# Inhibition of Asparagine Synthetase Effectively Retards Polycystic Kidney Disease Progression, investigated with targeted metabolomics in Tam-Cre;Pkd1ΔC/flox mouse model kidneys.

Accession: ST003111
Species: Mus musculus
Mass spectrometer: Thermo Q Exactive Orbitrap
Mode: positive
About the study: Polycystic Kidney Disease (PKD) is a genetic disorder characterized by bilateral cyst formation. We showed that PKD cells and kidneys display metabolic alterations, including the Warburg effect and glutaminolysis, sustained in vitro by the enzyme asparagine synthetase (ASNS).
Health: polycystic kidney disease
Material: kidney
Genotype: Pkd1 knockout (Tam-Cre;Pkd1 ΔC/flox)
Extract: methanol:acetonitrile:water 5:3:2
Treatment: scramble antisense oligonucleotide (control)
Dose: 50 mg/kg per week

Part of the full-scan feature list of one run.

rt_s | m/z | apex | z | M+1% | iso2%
137 | 587.366 | 7.1e4 | 2 | 95 | -
137 | 126.066 | 5.8e4 | - | - | -
137 | 183.988 | 5.6e4 | - | - | -
137 | 111.020 | 1.5e6 | - | - | -
137 | 338.290 | 1.5e5 | - | - | -
137 | 112.520 | 6.8e4 | - | - | -
137 | 136.022 | 6.6e4 | - | - | -
137 | 343.245 | 1.4e5 | - | - | -
137 | 321.263 | 1.0e5 | - | - | -
137 | 545.818 | 9.3e4 | - | - | -
137 | 567.831 | 5.7e4 | - | - | -
138 | 543.340 | 2.1e5 | 2 | 48 | -
138 | 521.327 | 1.5e5 | 2 | 62 | -
138 | 449.327 | 1.4e5 | 2 | 50 | -
138 | 593.442 | 1.1e5 | - | - | -
138 | 428.373 | 9.0e4 | - | - | -
138 | 523.805 | 8.5e4 | - | - | -
138 | 451.805 | 7.3e4 | - | - | -
138 | 255.232 | 1.2e5 | - | - | -
138 | 429.792 | 8.6e4 | - | - | -
138 | 501.792 | 7.7e4 | - | - | -
138 | 602.447 | 6.7e4 | - | - | -
138 | 499.314 | 6.4e4 | - | - | -
138 | 443.756 | 5.6e4 | - | - | -
138 | 517.353 | 3.0e5 | 2 | 41 | -
138 | 539.366 | 1.9e5 | - | - | -
138 | 571.429 | 1.5e5 | 2 | 54 | -
138 | 558.421 | 8.5e4 | - | - | -
138 | 738.507 | 8.1e4 | - | - | -
138 | 499.816 | 6.5e4 | - | - | -
138 | 287.314 | 5.5e4 | - | - | -
138 | 692.422 | 5.3e4 | - | - | -
138 | 898.574 | 5.1e4 | - | - | -
138 | 87.092 | 6.4e5 | - | - | -
138 | 128.118 | 5.4e5 | - | - | -
138 | 111.092 | 4.7e5 | - | - | -
138 | 519.831 | 1.1e5 | - | - | -
138 | 514.395 | 7.7e4 | - | - | -
138 | 178.068 | 6.2e4 | - | - | -
139 | 497.818 | 3.0e5 | 2 | 48 | -
139 | 123.079 | 7.5e5 | - | - | -
139 | 100.063 | 4.1e5 | - | - | -
139 | 495.340 | 3.9e5 | 2 | 54 | -
139 | 432.199 | 3.7e5 | - | - | -
139 | 810.521 | 1.6e5 | - | - | -
139 | 815.477 | 7.8e4 | - | - | -
139 | 573.907 | 7.6e4 | - | - | -
139 | 149.095 | 7.4e4 | - | - | -
139 | 118.050 | 7.0e4 | - | - | -
139 | 473.327 | 7.7e5 | 2 | 52 | -
139 | 722.469 | 5.9e5 | 1 | 37 | -
139 | 475.805 | 4.7e5 | 2 | 59 | -
139 | 766.495 | 3.0e5 | 1 | 41 | -
139 | 727.424 | 2.6e5 | 1 | 42 | -
139 | 704.516 | 1.7e5 | - | - | -
139 | 528.299 | 1.6e5 | - | - | -
139 | 426.343 | 1.5e5 | - | - | -
139 | 804.490 | 1.5e5 | - | - | -
139 | 470.369 | 1.4e5 | - | - | -
139 | 771.450 | 1.4e5 | - | - | -
139 | 848.516 | 1.1e5 | - | - | -
139 | 271.227 | 1.0e5 | - | - | -
139 | 278.610 | 9.7e4 | - | - | -
139 | 524.275 | 8.0e4 | - | - | -
139 | 709.471 | 7.6e4 | - | - | -
139 | 665.445 | 7.6e4 | - | - | -
139 | 806.521 | 5.1e4 | - | - | -
140 | 678.442 | 7.6e5 | 1 | 35 | -
140 | 453.792 | 5.5e5 | 2 | 47 | -
140 | 884.594 | 4.1e5 | 1 | 40 | -
140 | 451.314 | 2.2e5 | 2 | 67 | -
140 | 660.490 | 1.5e5 | - | - | -
140 | 889.550 | 1.4e5 | - | - | -
140 | 456.269 | 1.3e5 | - | - | -
140 | 179.107 | 5.1e4 | - | - | -
140 | 209.154 | 2.4e5 | - | - | -
140 | 104.107 | 2.0e5 | - | - | -
140 | 382.316 | 1.3e5 | - | - | -
140 | 760.464 | 1.1e5 | - | - | -
140 | 243.136 | 9.9e4 | - | - | -
140 | 442.800 | 9.1e4 | - | - | -
140 | 546.364 | 1.7e6 | 1 | 30 | 6
140 | 502.337 | 1.5e6 | 1 | 29 | 4
140 | 463.267 | 1.5e6 | 1 | 24 | -
140 | 590.390 | 1.5e6 | 1 | 31 | 8
140 | 452.373 | 1.3e6 | 1 | 29 | 5
140 | 840.568 | 1.2e6 | 1 | 48 | 12
140 | 634.416 | 1.2e6 | 1 | 30 | -
140 | 507.293 | 1.1e6 | 1 | 31 | -
140 | 551.319 | 9.1e5 | 1 | 30 | -
140 | 458.311 | 9.1e5 | 1 | 32 | -
140 | 801.497 | 7.7e5 | 1 | 47 | -
140 | 595.345 | 6.4e5 | 1 | 31 | -
140 | 414.285 | 5.6e5 | 1 | 18 | -
140 | 639.372 | 5.4e5 | 1 | 35 | -
140 | 845.524 | 4.1e5 | 1 | 59 | -
140 | 372.347 | 3.4e5 | 1 | 20 | -
140 | 683.398 | 3.0e5 | 1 | 41 | -
140 | 572.437 | 2.1e5 | - | - | -
140 | 616.463 | 2.0e5 | 1 | 37 | -
140 | 286.310 | 1.9e5 | - | - | -
140 | 300.290 | 1.9e5 | - | - | -
140 | 290.610 | 1.6e5 | - | - | -
140 | 370.259 | 1.6e5 | - | - | -
140 | 375.214 | 1.6e5 | - | - | -
140 | 549.416 | 1.5e5 | 2 | 65 | -
140 | 716.437 | 1.4e5 | - | - | -
140 | 111.522 | 1.2e5 | - | - | -
140 | 530.369 | 1.1e5 | - | - | -
140 | 431.778 | 1.1e5 | - | - | -
140 | 574.394 | 9.1e4 | - | - | -
140 | 548.275 | 8.5e4 | - | - | -
140 | 655.346 | 8.5e4 | - | - | -
140 | 294.264 | 8.4e4 | - | - | -
140 | 486.343 | 7.7e4 | - | - | -
140 | 523.267 | 5.8e4 | - | - | -
140 | 778.576 | 5.5e4 | - | - | -
140 | 419.240 | 5.6e5 | 1 | 24 | -
140 | 267.172 | 4.4e5 | - | - | -
140 | 817.471 | 1.5e5 | - | - | -
140 | 299.219 | 9.6e4 | - | - | -
140 | 277.237 | 8.7e4 | - | - | -
140 | 551.894 | 8.2e4 | - | - | -
141 | 554.288 | 1.2e5 | - | - | -
141 | 672.411 | 7.0e4 | - | - | -
141 | 757.471 | 1.3e6 | 1 | 40 | 12
141 | 235.169 | 3.9e5 | - | - | -
141 | 773.445 | 2.4e5 | 1 | 56 | -
141 | 83.613 | 1.9e5 | - | - | -
141 | 716.149 | 8.6e4 | - | - | -
141 | 729.419 | 3.6e5 | 1 | 41 | -
141 | 78.722 | 2.9e5 | - | - | -
141 | 736.521 | 1.1e5 | - | - | -
141 | 78.833 | 1.1e5 | - | - | -
141 | 249.185 | 5.1e4 | - | - | -
141 | 204.138 | 1.5e5 | - | - | -
141 | 445.120 | 1.4e5 | - | - | -
141 | 686.463 | 1.0e5 | 3 | 88 | -
141 | 703.125 | 9.6e4 | - | - | -
141 | 701.473 | 9.5e4 | - | - | -
141 | 176.093 | 6.9e4 | - | - | -
142 | 478.322 | 1.3e6 | 1 | 36 | -
142 | 440.358 | 6.2e5 | 1 | 21 | -
142 | 73.830 | 6.0e5 | - | - | -
142 | 685.393 | 5.8e5 | 1 | 39 | -
142 | 239.664 | 5.0e5 | 2 | 34 | -
142 | 179.093 | 4.9e5 | 1 | 9 | -
142 | 162.104 | 4.6e5 | - | - | -
142 | 95.061 | 3.6e5 | - | - | -
142 | 445.314 | 3.5e5 | 1 | 27 | -
142 | 379.305 | 3.1e5 | 1 | 24 | -
142 | 198.185 | 2.7e5 | - | - | -
142 | 417.345 | 2.7e5 | 1 | 29 | -
142 | 424.363 | 2.7e5 | 1 | 29 | -
142 | 692.495 | 2.4e5 | - | - | -
142 | 73.941 | 2.1e5 | - | - | -
142 | 647.436 | 2.1e5 | - | - | -
142 | 74.380 | 1.7e5 | - | - | -
142 | 160.112 | 1.5e5 | - | - | -
142 | 117.066 | 1.5e5 | - | - | -
142 | 177.113 | 1.5e5 | - | - | -
142 | 365.136 | 1.4e5 | - | - | -
142 | 90.008 | 9.9e4 | - | - | -
142 | 197.103 | 9.8e4 | - | - | -
142 | 102.055 | 8.5e4 | - | - | -
142 | 67.042 | 8.4e4 | - | - | -
142 | 144.065 | 6.7e4 | - | - | -
142 | 181.108 | 6.0e4 | - | - | -
142 | 114.066 | 5.1e4 | - | - | -
142 | 87.092 | 1.2e6 | - | - | -
142 | 110.071 | 1.1e6 | 1 | 6 | -
142 | 68.938 | 9.6e5 | - | - | -
142 | 128.118 | 8.3e5 | - | - | -
142 | 641.366 | 8.2e5 | 1 | 31 | -
142 | 648.468 | 3.8e5 | 1 | 41 | -
142 | 151.098 | 3.3e5 | - | - | -
142 | 69.049 | 3.2e5 | - | - | -
142 | 603.410 | 3.1e5 | 1 | 37 | -
142 | 115.050 | 2.9e5 | - | - | -
142 | 69.488 | 2.9e5 | - | - | -
142 | 166.098 | 2.8e5 | - | - | -
142 | 107.061 | 1.6e5 | - | - | -
142 | 72.044 | 1.0e5 | - | - | -
142 | 422.348 | 9.4e4 | - | - | -
142 | 671.788 | 8.0e4 | 3 | 111 | -
142 | 162.090 | 7.9e4 | - | - | -
142 | 84.045 | 7.9e4 | - | - | -
142 | 688.115 | 7.0e4 | 3 | 90 | -
142 | 178.134 | 6.5e4 | - | - | -
142 | 204.124 | 6.0e4 | - | - | -
142 | 86.097 | 5.7e4 | - | - | -
142 | 420.763 | 5.5e4 | - | - | -
142 | 163.098 | 8.8e5 | - | - | -
142 | 111.092 | 7.1e5 | - | - | -
142 | 112.087 | 5.0e5 | - | - | -
142 | 378.321 | 4.3e5 | 1 | 16 | -
142 | 334.295 | 4.3e5 | - | - | -
142 | 155.129 | 2.3e5 | - | - | -
142 | 138.103 | 2.3e5 | - | - | -
142 | 70.065 | 2.0e5 | - | - | -
